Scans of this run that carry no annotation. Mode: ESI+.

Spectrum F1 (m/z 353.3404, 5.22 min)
69.0716 / 290
86.0974 / 32
116.0746 / 73
121.0350 / 37
149.0223 / 438
149.0403 / 62
173.0631 / 45
177.0412 / 154
195.0178 / 440
195.0563 / 178
219.0578 / 981
219.0756 / 176
237.0989 / 52
254.2124 / 27
270.1192 / 56
279.0950 / 999
285.2832 / 57

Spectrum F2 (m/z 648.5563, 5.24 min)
337.2544 / 31
355.2637 / 123
373.2745 / 146
391.2849 / 166
425.3993 / 14
527.3488 / 15
557.1640 / 66
571.3760 / 383
613.5296 / 19
616.1761 / 305
619.1498 / 15
630.4444 / 999
631.5229 / 16
648.5563 / 37

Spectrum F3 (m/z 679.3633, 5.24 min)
59.0624 / 165
184.0749 / 32
185.0751 / 25
313.2325 / 19
337.2527 / 31
355.2621 / 146
373.2738 / 165
391.2863 / 137
557.1664 / 65
571.3740 / 222
571.4034 / 16
616.1757 / 190
618.1829 / 60
619.1814 / 112
630.4487 / 389
648.5524 / 27
676.2227 / 14
679.3624 / 999

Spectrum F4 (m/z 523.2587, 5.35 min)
107.0505 / 49
115.0548 / 12
117.0728 / 18
121.0647 / 18
131.0515 / 37
131.0846 / 85
133.0645 / 18
141.0699 / 13
144.0566 / 39
145.0649 / 17
147.0804 / 22
159.0214 / 104
159.0803 / 525
215.0823 / 82
215.1048 / 14
233.0931 / 13
253.1212 / 56
523.2605 / 999

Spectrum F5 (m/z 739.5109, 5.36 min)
88.1125 / 6
162.9547 / 16
339.2907 / 15
523.2618 / 9
556.4472 / 16
625.4589 / 6
625.5189 / 141
680.4429 / 161
739.5129 / 999

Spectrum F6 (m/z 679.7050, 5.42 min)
59.0622 / 185
119.0858 / 14
184.0734 / 46
340.3575 / 999
385.2976 / 13
519.3661 / 13
621.3468 / 148
653.4426 / 350
670.4705 / 126
677.2185 / 17
679.7075 / 244

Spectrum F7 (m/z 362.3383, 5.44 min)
340.3557 / 265
352.2024 / 11
352.2413 / 10
352.3566 / 999
362.3408 / 194

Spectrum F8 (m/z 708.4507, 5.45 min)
88.1131 / 52
184.0738 / 667
621.3471 / 24
653.4491 / 15
683.5396 / 12
698.4958 / 20
701.5007 / 16
701.5599 / 999
708.4503 / 156

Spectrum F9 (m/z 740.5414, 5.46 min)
88.1129 / 53
313.2745 / 26
500.4849 / 15
540.4744 / 274
652.4693 / 32
664.4686 / 326
664.5052 / 16
681.5041 / 13
701.5651 / 10
711.4966 / 179
711.5460 / 42
721.2191 / 14
723.4366 / 21
723.4695 / 15
723.5410 / 999
740.5449 / 476

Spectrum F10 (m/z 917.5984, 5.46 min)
184.0734 / 97
217.1581 / 63
219.1742 / 373
339.2884 / 99
468.2147 / 65
469.3610 / 66
470.3703 / 136
471.3667 / 80
519.2021 / 58
524.2755 / 218
625.5161 / 999
631.3273 / 125
687.3826 / 68
723.5382 / 125
740.5523 / 69
810.5327 / 635
810.5975 / 481
917.6002 / 999

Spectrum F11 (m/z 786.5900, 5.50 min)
125.0005 / 15
184.0734 / 778
310.3118 / 20
313.2743 / 29
337.2727 / 25
339.2900 / 9
362.2771 / 10
429.3734 / 29
575.4998 / 57
593.5106 / 9
601.5162 / 232
645.4931 / 13
671.5480 / 35
687.3553 / 10
689.5569 / 900
769.5605 / 23
786.5956 / 999

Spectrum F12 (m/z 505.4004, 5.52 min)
59.0629 / 410
149.0225 / 110
165.0909 / 154
251.0490 / 62
307.1067 / 79
391.2824 / 160
419.2342 / 62
429.3716 / 999
431.3590 / 58
431.3775 / 94
436.3418 / 157
447.3415 / 169
475.2850 / 75
490.8763 / 67
492.4021 / 299
492.4385 / 711
492.6026 / 58
505.3947 / 332

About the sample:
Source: Mus musculus
Run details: material: plasma; time: 10 months; treatment: maternal Mediterranean diet plus BPA
Project: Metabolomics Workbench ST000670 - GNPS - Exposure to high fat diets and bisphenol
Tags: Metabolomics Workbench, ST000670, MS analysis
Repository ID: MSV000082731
